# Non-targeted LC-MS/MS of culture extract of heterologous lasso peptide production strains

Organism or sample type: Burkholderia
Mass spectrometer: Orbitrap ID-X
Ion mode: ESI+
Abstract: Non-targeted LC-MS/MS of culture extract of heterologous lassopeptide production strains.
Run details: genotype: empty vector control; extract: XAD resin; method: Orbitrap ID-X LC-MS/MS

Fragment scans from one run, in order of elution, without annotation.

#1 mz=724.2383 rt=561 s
- very strong, 50-100%: 89.0611; 133.0882
- strong, 15-50%: 87.0454; 101.0613; 177.1156
- medium, 4-15%: 85.0661; 87.0636; 102.0692; 103.0770; 109.0771; 117.0930; 129.0932; 147.1041; 173.1203; 191.1313
- weak, 0-4%: 83.0505; 87.0818; 90.0644; 94.0715; 115.0772; 116.0849; 124.0826; 127.0774; 131.0725; 131.0907; 131.1090; 134.0917; 143.1094; 145.0887; 153.1043; 175.1001; 205.1476; 221.1427; 235.1585; 279.1862; 323.2125

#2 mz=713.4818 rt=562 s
- very strong, 50-100%: 89.0609; 133.0879
- strong, 15-50%: 87.0452; 101.0611; 177.1150
- medium, 4-15%: 85.0659; 87.0634; 90.0643; 102.0689; 103.0767; 109.0769; 117.0927; 129.0929; 134.0914; 147.1038; 191.1308
- weak, 0-4%: 81.0709; 83.0501; 87.0814; 88.0486; 94.0713; 115.0772; 124.0825; 127.0771; 131.0723; 131.0905; 131.1085; 146.0960; 173.1201; 175.0993; 178.1183; 205.1473; 221.1430; 235.1584; 249.1747; 323.2123

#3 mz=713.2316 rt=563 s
- very strong, 50-100%: 89.0610; 133.0881
- strong, 15-50%: 87.0453; 101.0612; 177.1153
- medium, 4-15%: 85.0661; 87.0635; 102.0690; 103.0769; 109.0770; 117.0929; 124.0827; 129.0931; 131.0724; 147.1040; 191.1313
- weak, 0-4%: 81.0710; 83.0503; 87.0820; 90.0644; 94.0714; 115.0773; 127.0775; 131.0907; 131.1089; 134.0916; 143.1090; 145.0888; 146.0962; 153.1042; 173.1206; 175.0997; 205.1470; 221.1424; 235.1587; 323.2123

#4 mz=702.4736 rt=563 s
- very strong, 50-100%: 89.0616; 133.0889
- strong, 15-50%: 87.0459; 89.0546; 101.0619; 177.1165
- medium, 4-15%: 85.0666; 87.0392; 87.0641; 90.0651; 102.0697; 103.0776; 109.0777; 117.0936; 129.0939; 131.0915; 133.0763; 147.1049; 173.1212; 191.1324; 235.1602
- weak, 0-4%: 87.0823; 88.0493; 101.0536; 115.0780; 124.0833; 127.0782; 131.0732; 131.1097; 134.0924; 153.1051; 161.1211; 175.1008; 205.1481; 221.1441; 279.1880

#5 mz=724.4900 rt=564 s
- very strong, 50-100%: 89.0610; 133.0880
- strong, 15-50%: 87.0453; 101.0612; 177.1153
- medium, 4-15%: 85.0660; 90.0644; 102.0690; 103.0769; 117.0927; 129.0931; 131.0723; 147.1040; 173.1201; 191.1312
- weak, 0-4%: 83.0503; 87.0816; 88.0485; 94.0714; 99.0818; 109.0770; 113.0613; 115.0768; 124.0827; 127.0774; 131.0905; 131.1086; 134.0915; 143.1094; 146.0962; 153.1041; 175.0990; 205.1474; 221.1426; 235.1587; 279.1870

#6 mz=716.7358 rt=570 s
- very strong, 50-100%: 89.0610; 133.0881
- strong, 15-50%: 87.0453; 101.0613; 177.1153
- medium, 4-15%: 85.0661; 87.0635; 102.0690; 103.0769; 109.0770; 117.0928; 124.0826; 129.0931; 147.1040; 191.1313
- weak, 0-4%: 83.0503; 87.0817; 90.0644; 94.0712; 99.0818; 115.0772; 116.0854; 127.0775; 131.0725; 131.0907; 131.1092; 134.0913; 143.1090; 145.0883; 153.1040; 173.1204; 175.0996; 175.1173; 205.1472; 221.1426; 235.1589

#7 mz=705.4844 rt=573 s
- very strong, 50-100%: 89.0608; 133.0878
- strong, 15-50%: 87.0452; 101.0611
- medium, 4-15%: 85.0659; 87.0634; 103.0768; 109.0769; 117.0925; 129.0928; 147.1038; 173.1200; 177.1150; 191.1309; 235.1579
- weak, 0-4%: 81.0708; 87.0815; 90.0643; 94.0714; 102.0688; 115.0770; 116.0847; 124.0824; 127.0773; 131.0724; 131.0904; 131.1085; 134.0912; 138.0982; 143.1088; 145.0882; 153.1035; 161.1199; 205.1470; 221.1424; 249.1742

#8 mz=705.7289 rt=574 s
- very strong, 50-100%: 89.0609; 133.0880
- strong, 15-50%: 87.0453; 101.0612
- medium, 4-15%: 85.0659; 87.0635; 102.0691; 103.0768; 109.0769; 117.0926; 129.0930; 147.1039; 173.1202; 177.1151; 191.1311
- weak, 0-4%: 81.0710; 83.0502; 87.0816; 90.0643; 94.0714; 115.0772; 124.0826; 127.0773; 131.0723; 131.0905; 131.1085; 134.0916; 138.0985; 143.1089; 145.0884; 161.1195; 175.0991; 205.1468; 221.1425; 235.1584; 249.1745

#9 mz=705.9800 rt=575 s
- very strong, 50-100%: 89.0609; 133.0880
- strong, 15-50%: 87.0453; 101.0612
- medium, 4-15%: 85.0660; 87.0634; 90.0643; 102.0690; 103.0768; 109.0769; 129.0929; 134.0914; 147.1039; 177.1152; 191.1312
- weak, 0-4%: 81.0707; 83.0502; 87.0813; 88.0484; 94.0713; 99.0818; 115.0769; 117.0929; 124.0826; 127.0772; 131.0725; 131.0904; 131.1085; 143.1077; 145.0874; 161.1188; 173.1201; 178.1182; 205.1467; 221.1407; 235.1568

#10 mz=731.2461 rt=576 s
- very strong, 50-100%: 89.0609; 133.0880
- strong, 15-50%: 87.0453; 101.0612; 177.1152
- medium, 4-15%: 85.0660; 87.0635; 102.0691; 103.0769; 117.0927; 124.0826; 129.0931; 131.0723; 147.1039; 191.1312; 235.1585
- weak, 0-4%: 87.0817; 90.0643; 94.0712; 97.0661; 109.0769; 115.0771; 127.0775; 131.0906; 131.1086; 134.0913; 145.0879; 146.0956; 153.1035; 161.1189; 173.1201; 175.0994; 189.1146; 205.1474; 221.1426; 607.3478

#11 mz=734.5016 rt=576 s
- very strong, 50-100%: 89.0609; 133.0880
- strong, 15-50%: 87.0453; 101.0612; 103.0769; 117.0927; 177.1153
- medium, 4-15%: 85.0659; 102.0690; 115.0772; 118.0960; 129.0930; 131.0721; 147.1039; 173.1202; 175.1358; 176.1391; 191.1308; 205.1470; 233.1795; 234.1817
- weak, 0-4%: 83.0497; 87.0816; 97.0658; 99.0815; 109.0764; 124.0823; 127.0770; 131.0901; 131.1081; 134.0914; 161.1194; 187.1363; 221.1420; 235.1572; 283.1771

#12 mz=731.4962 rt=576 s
- very strong, 50-100%: 89.0609; 133.0880
- strong, 15-50%: 87.0453; 101.0611; 177.1151
- medium, 4-15%: 85.0659; 87.0635; 90.0644; 102.0690; 103.0769; 117.0927; 129.0930; 131.0723; 134.0914; 147.1039; 191.1311
- weak, 0-4%: 83.0501; 87.0817; 94.0713; 109.0768; 115.0771; 124.0825; 127.0773; 131.0904; 131.1086; 143.1086; 145.0880; 153.1043; 173.1201; 175.0989; 205.1473; 221.1424; 235.1584; 249.1740; 279.1849; 607.3464

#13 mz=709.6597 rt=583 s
- very strong, 50-100%: 89.0609; 332.3374; 333.3407
- strong, 15-50%: 87.0453; 101.0612; 133.0880
- medium, 4-15%: 85.0660; 87.0635; 90.0643; 91.0555; 103.0769; 129.0931; 134.0914; 147.1040; 177.1152; 191.1310; 240.2731; 241.2764; 332.2896
- weak, 0-4%: 83.0500; 87.0817; 88.0483; 92.0587; 94.0714; 102.0691; 109.0767; 115.0768; 117.0928; 131.1085; 143.1082; 145.0877; 173.1200; 205.1473; 235.1586; 249.1746; 333.2923

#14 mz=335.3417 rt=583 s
- very strong, 50-100%: 91.0541; 92.0575; 335.3416
- strong, 15-50%: 59.0684; 93.0609; 242.2757; 243.2790
- medium, 4-15%: 241.2722
- weak, 0-4%: 59.0621; 60.0717; 69.0699; 71.0854; 89.0596; 94.0642; 230.8730; 240.2683

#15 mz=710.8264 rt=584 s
- very strong, 50-100%: 89.0609
- strong, 15-50%: 87.0453; 101.0612; 133.0880
- medium, 4-15%: 85.0660; 87.0635; 90.0644; 103.0769; 109.0771; 117.0927; 129.0931; 134.0916; 147.1039; 173.1199; 177.1151; 191.1311; 332.3375; 333.3404
- weak, 0-4%: 81.0705; 83.0498; 87.0812; 88.0482; 94.0712; 102.0689; 103.0401; 115.0768; 116.0847; 127.0772; 131.0719; 131.1082; 143.1083; 161.1193; 174.1251; 205.1470; 235.1560; 249.1726

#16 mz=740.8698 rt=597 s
- very strong, 50-100%: 89.0616; 133.0887; 176.1324; 220.1599
- strong, 15-50%: 85.1030; 87.0458; 89.0546; 102.0696; 114.0938; 117.0936; 132.1049; 177.1163; 194.1434; 264.1873; 308.2148
- medium, 4-15%: 87.0392; 88.0775; 99.1190; 111.0843; 113.1341; 114.0840; 115.0776; 124.0835; 131.0730; 133.0762; 199.1314; 220.1331; 221.1447; 238.1712; 243.1644; 260.7183; 265.1902; 282.1992; 326.2228; 352.2405; 370.2529

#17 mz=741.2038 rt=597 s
- very strong, 50-100%: 89.0609; 133.0880
- strong, 15-50%: 87.0453; 102.0689; 176.1311; 177.1152; 220.1582; 221.1424
- medium, 4-15%: 85.1023; 88.0768; 114.0929; 117.0927; 124.0826; 131.0722; 132.1041; 146.0961; 155.1014; 199.1291; 264.1855; 308.2136
- weak, 0-4%: 99.1179; 101.0607; 111.0836; 113.0613; 115.0764; 129.0931; 175.0992; 178.1185; 194.1404; 221.1638; 265.1670; 309.1961; 323.8854; 352.2374; 353.2226; 414.2768

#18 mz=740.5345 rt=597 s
- very strong, 50-100%: 89.0611; 133.0881; 176.1312
- strong, 15-50%: 85.1024; 87.0454; 102.0691; 117.0928; 132.1041; 177.1154; 220.1586; 264.1859; 308.2135
- medium, 4-15%: 88.0770; 90.0645; 99.1184; 103.0406; 113.0614; 114.0931; 124.0826; 131.0724; 134.0917; 146.0963; 155.1015; 178.1184; 194.1423; 199.1292; 221.1426; 238.1697; 282.1977; 352.2406; 370.2509; 458.3073
- weak, 0-4%: 115.0769; 175.0986; 260.7176; 326.2218

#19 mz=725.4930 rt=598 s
- very strong, 50-100%: 89.0609; 133.0879
- strong, 15-50%: 87.0452; 102.0689; 176.1309; 177.1150; 199.1283; 221.1422
- medium, 4-15%: 85.1022; 101.0610; 115.0770; 117.0926; 124.0824; 131.0722; 132.1037; 146.0960; 155.1015; 220.1584; 264.1854; 283.1800; 308.2111
- weak, 0-4%: 88.0764; 90.0641; 103.0765; 113.0608; 114.0924; 134.0907; 175.0991; 176.1126; 194.1404; 233.1781; 243.1534; 265.1670; 309.1946; 327.2065; 371.2317

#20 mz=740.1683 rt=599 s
- very strong, 50-100%: 89.0609; 133.0880
- strong, 15-50%: 87.0453; 102.0690; 117.0927; 176.1311; 177.1150; 199.1286; 221.1422
- medium, 4-15%: 85.1024; 101.0611; 113.0613; 114.0922; 115.0770; 124.0825; 131.0723; 132.1040; 146.0961; 155.1014; 194.1422; 220.1584; 264.1855; 308.2112; 309.1950
- weak, 0-4%: 88.0769; 129.0924; 134.0906; 168.1088; 175.0985; 175.1350; 178.1185; 233.1785; 243.1546; 265.1671; 283.1791; 370.2501

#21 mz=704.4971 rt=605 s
- very strong, 50-100%: 89.0616; 133.0888
- strong, 15-50%: 87.0458; 89.0546
- medium, 4-15%: 101.0618; 103.0775; 115.1143; 117.0935; 129.0938; 133.0762; 147.1049; 173.1577; 177.1163; 191.1324
- weak, 0-4%: 85.0604; 85.0666; 87.0391; 87.0820; 90.0651; 101.0534; 102.0695; 115.0781; 127.0772; 131.0735; 131.1096; 143.1092; 145.1246; 161.1197; 173.1218; 175.1001; 176.1320; 205.1485; 221.1437; 235.1600; 293.2010; 547.3428

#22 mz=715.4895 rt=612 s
- very strong, 50-100%: 89.0610; 133.0882
- strong, 15-50%: 87.0454; 102.0691; 117.0929; 177.1154; 199.1288; 221.1427
- medium, 4-15%: 101.0611; 103.0769; 115.0771; 124.0827; 131.0725; 146.0961; 155.1018; 243.1568; 265.1694; 353.2248
- weak, 0-4%: 90.0638; 97.0664; 113.0613; 117.0829; 131.0620; 134.0908; 147.1034; 165.1151; 168.1092; 175.0987; 175.1351; 178.1183; 233.1777; 239.1533; 283.1780; 309.1962; 327.2053; 397.2539

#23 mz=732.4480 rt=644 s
- very strong, 50-100%: 89.0610; 133.0881
- strong, 15-50%: 105.0715; 177.1153; 547.3436
- medium, 4-15%: 87.0453; 117.0928; 121.0667; 131.0724; 221.1424; 225.1318; 251.1478; 269.1590; 329.1965; 403.2416; 507.3054; 611.3702
- weak, 0-4%: 103.0405; 115.0771; 131.0878; 147.0827; 165.0940; 175.0997; 175.1360; 239.1536; 253.1634; 265.1694; 283.1810; 309.1963; 313.1860; 315.1859; 327.2075; 353.2237; 373.2242; 459.2897; 503.3160

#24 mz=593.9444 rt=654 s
- very strong, 50-100%: 89.0591; 310.3107
- strong, 15-50%: 147.1010; 309.3266; 327.3372
- medium, 4-15%: 87.0435; 90.0625; 117.0904; 175.1324; 205.1431; 233.1746
- weak, 0-4%: 97.0643; 99.0798; 101.0591; 101.0956; 103.0748; 115.0748; 129.0905; 133.0854; 148.1044; 206.1468; 263.1853; 291.2166; 311.3135; 321.2271; 379.2704

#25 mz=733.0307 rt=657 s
- very strong, 50-100%: 89.0609; 133.0880
- strong, 15-50%: 87.0453; 117.0927
- medium, 4-15%: 101.0612; 103.0768; 115.0771; 115.1135; 131.0723; 147.1040; 173.1566; 175.1359; 177.1152; 191.1310; 205.1473; 547.3427
- weak, 0-4%: 85.0660; 87.0815; 90.0643; 97.0662; 99.0820; 101.0974; 129.0928; 131.1087; 134.0914; 161.1197; 175.0995; 219.1633; 221.1421; 233.1790; 235.1596; 249.1750; 309.1966; 327.2061; 367.2405; 548.3453

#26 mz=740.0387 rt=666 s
- very strong, 50-100%: 89.0616
- strong, 15-50%: 87.0459; 89.0546; 101.0618; 103.0776; 133.0889; 147.1050; 173.1578
- medium, 4-15%: 87.0392; 87.0823; 90.0650; 102.0697; 115.0778; 115.1143; 117.0937; 131.1097; 133.0763; 134.0924; 145.1257; 161.1212; 177.1164; 188.1078; 191.1326; 205.1488; 221.1440
- weak, 0-4%: 85.0666; 99.0826; 103.0690; 124.0834; 129.0939; 131.0732; 144.0802; 166.0943; 210.1207; 249.1762; 283.1821

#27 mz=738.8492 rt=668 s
- very strong, 50-100%: 89.0611; 133.0882
- strong, 15-50%: 87.0454; 102.0692; 117.0929; 177.1154; 199.1290; 221.1427
- medium, 4-15%: 90.0645; 103.0770; 115.0772; 124.0827; 131.0725; 134.0916; 146.0962; 155.1018; 175.1361; 233.1795; 243.1563; 265.1703; 283.1813; 309.1971; 353.2242
- weak, 0-4%: 97.0663; 101.0614; 103.0405; 113.0616; 147.1041; 168.1099; 173.1571; 175.0997; 178.1187; 239.1534; 327.2088; 371.2353; 397.2520

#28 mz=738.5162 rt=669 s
- very strong, 50-100%: 89.0610; 133.0880; 738.5191
- strong, 15-50%: 87.0453; 102.0691; 117.0928; 177.1152; 221.1425
- medium, 4-15%: 101.0611; 103.0405; 103.0770; 115.0771; 124.0826; 131.0725; 146.0963; 147.1040; 155.1016; 175.1362; 199.1287; 233.1794; 243.1560; 283.1815
- weak, 0-4%: 88.0482; 90.0640; 97.0658; 99.0816; 103.0684; 113.0613; 129.0921; 134.0907; 175.0995; 265.1698; 309.1960; 353.2241; 371.2351; 397.2516

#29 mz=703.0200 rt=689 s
- very strong, 50-100%: 89.0610; 133.0882
- strong, 15-50%: 503.3164
- medium, 4-15%: 87.0454; 117.0928; 177.1154
- weak, 0-4%: 90.0645; 101.0614; 103.0769; 115.0773; 115.1136; 131.0724; 134.0918; 147.1036; 173.1567; 175.0994; 175.1353; 191.1309; 221.1425; 233.1790; 249.1747; 265.1670; 283.1814; 309.1971; 327.2079; 415.2629; 459.2891; 504.3191

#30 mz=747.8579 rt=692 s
- very strong, 50-100%: 89.0616; 133.0888
- strong, 15-50%: 87.0458; 89.0546; 177.1163
- medium, 4-15%: 90.0650; 102.0698; 117.0936; 133.0762; 134.0924; 199.1300; 221.1442; 547.3467; 548.3512
- weak, 0-4%: 87.0391; 88.0487; 90.0580; 103.0706; 103.0774; 113.0620; 115.0775; 124.0832; 131.0732; 146.0965; 147.1046; 155.1029; 175.1010; 178.1195; 233.1786; 243.1565; 265.1686; 283.1793; 309.1978; 327.2068; 353.2239

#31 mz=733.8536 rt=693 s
- very strong, 50-100%: 89.0609; 133.0880
- strong, 15-50%: 87.0453; 177.1153
- medium, 4-15%: 90.0644; 102.0691; 117.0926; 124.0826; 131.0724; 134.0914; 155.1016; 199.1290; 221.1424; 548.3469
- weak, 0-4%: 88.0478; 97.0658; 101.0607; 103.0767; 113.0611; 115.0770; 118.0953; 146.0961; 147.1034; 175.0989; 175.1359; 178.1171; 191.1296; 233.1783; 234.1804; 265.1692; 283.1815; 353.2228; 397.2559; 456.8295; 547.3402; 626.9328

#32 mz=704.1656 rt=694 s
- very strong, 50-100%: 89.0609; 133.0880
- strong, 15-50%: 87.0452; 177.1151; 221.1423
- medium, 4-15%: 90.0643; 102.0691; 115.0772; 117.0927; 124.0824; 131.0722; 134.0913; 155.1015; 199.1286; 504.3194
- weak, 0-4%: 88.0488; 97.0658; 103.0765; 113.0606; 146.0955; 147.1036; 159.1037; 175.0996; 175.1357; 178.1185; 222.1452; 233.1792; 239.1526; 243.1550; 265.1703; 283.1820; 309.1972; 353.2229; 390.7583; 503.3079; 505.3227

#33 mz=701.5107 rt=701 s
- very strong, 50-100%: 131.0730
- strong, 15-50%: 89.0615; 103.0775; 117.0935
- medium, 4-15%: 87.0457; 101.0617; 103.0409; 103.0689; 115.0777; 133.0888; 175.1369; 189.1162; 233.1808
- weak, 0-4%: 85.0657; 97.0661; 99.0816; 103.0337; 113.0617; 132.0753; 134.9924; 147.1034; 171.1043; 175.1186; 177.1156; 247.1592; 253.9569; 285.1858; 291.2219; 293.9062; 349.2635; 460.8262; 538.5127; 581.1779; 633.4708

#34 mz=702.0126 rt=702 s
- very strong, 50-100%: 89.0616; 133.0889
- strong, 15-50%: 89.0546; 131.0732; 177.1163; 503.3194
- medium, 4-15%: 87.0458; 103.0775; 117.0937; 133.0762
- weak, 0-4%: 81.0711; 87.0392; 115.0779; 131.0609; 132.0764; 175.1009; 175.1370; 189.1152; 221.1436; 233.1809; 239.1530; 265.1709; 283.1825; 309.1993; 327.2072; 371.2337; 415.2648; 459.2933; 503.2286

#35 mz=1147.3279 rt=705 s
- very strong, 50-100%: 355.0699; 359.0283
- strong, 15-50%: 149.0445; 225.0430; 268.9786; 281.0516; 285.0101; 286.0105; 299.0623; 300.0635; 356.0706; 360.0291; 371.1018; 429.0891; 430.0899
- medium, 4-15%: 167.0557; 221.0841; 223.0635; 239.0965; 269.9780; 282.0515; 303.0230; 324.9875; 341.0176; 342.0187; 342.9989; 372.1031; 373.0806; 415.0362; 445.1182; 503.1086; 927.2727
- weak, 0-4%: 227.0218; 283.0321; 344.9751; 446.1191

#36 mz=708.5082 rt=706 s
- very strong, 50-100%: 89.0609; 133.0880; 495.2754
- strong, 15-50%: 87.0453; 177.1152; 221.1422; 327.2076; 439.2119; 551.3397; 607.4032; 663.4659; 708.5084
- medium, 4-15%: 102.0690; 115.0772; 117.0927; 124.0826; 155.1015; 175.1358; 199.1285; 233.1791; 243.1558; 283.1801; 383.1491
- weak, 0-4%: 99.0816; 101.0613; 109.0768; 131.0720; 142.1241; 146.0950; 175.0986; 239.1533; 265.1696; 309.1960; 353.2220; 397.2491; 406.4691

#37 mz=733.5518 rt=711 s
- very strong, 50-100%: 89.0610; 133.0881
- strong, 15-50%: 87.0453; 117.0928; 131.0724; 548.3466
- medium, 4-15%: 90.0643; 103.0405; 103.0769; 115.0769; 118.0962; 134.0915; 175.1359; 177.1151; 233.1794; 547.3444
- weak, 0-4%: 97.0656; 101.0972; 102.0687; 132.0747; 175.0988; 176.1383; 178.1185; 221.1422; 222.1444; 234.1815; 304.7959; 325.8077; 344.3850; 353.2222; 366.9012; 447.3677; 699.9868

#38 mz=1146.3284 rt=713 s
- very strong, 50-100%: 355.0699; 359.0284
- strong, 15-50%: 281.0516; 285.0102; 299.0621; 341.0185; 371.1017; 429.0893
- medium, 4-15%: 149.0445; 167.0555; 221.0847; 223.0636; 225.0428; 239.0948; 268.9788; 324.9877; 344.9772; 415.0379; 445.1206
- weak, 0-4%: 136.9939; 150.8548; 227.0221; 283.0304; 297.0836; 342.9960; 373.0827; 405.0781; 491.9732; 503.1078; 673.0735; 830.0400; 958.9802

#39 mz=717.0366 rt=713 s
- very strong, 50-100%: 89.0610; 133.0881
- strong, 15-50%: 103.0770; 117.0928; 503.3164
- medium, 4-15%: 87.0453; 101.0612; 115.0771; 161.1200; 175.1359; 177.1154; 233.1793
- weak, 0-4%: 90.0644; 97.0663; 99.0820; 101.0972; 104.0803; 118.0957; 131.0725; 134.0916; 162.1221; 175.0998; 219.1636; 221.1428; 239.1527; 265.1668; 277.2057; 283.1820; 291.2212; 327.2052; 335.2453; 371.2344; 393.2947; 415.2624; 459.2913; 504.3198

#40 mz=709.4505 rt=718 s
- very strong, 50-100%: 283.1573; 425.2599
- strong, 15-50%: 141.0546; 567.3619
- medium, 4-15%: 87.0453; 89.0610; 97.0661; 115.0772; 117.0928; 133.0882; 283.1190; 495.2762; 496.2795; 552.3428; 608.4073; 664.4720
- weak, 0-4%: 102.0692; 124.0824; 168.1093; 175.1359; 177.1153; 233.1786; 283.1031; 327.2086; 425.1582; 425.1913; 439.2144; 440.2152; 505.3449; 551.3378; 563.3851
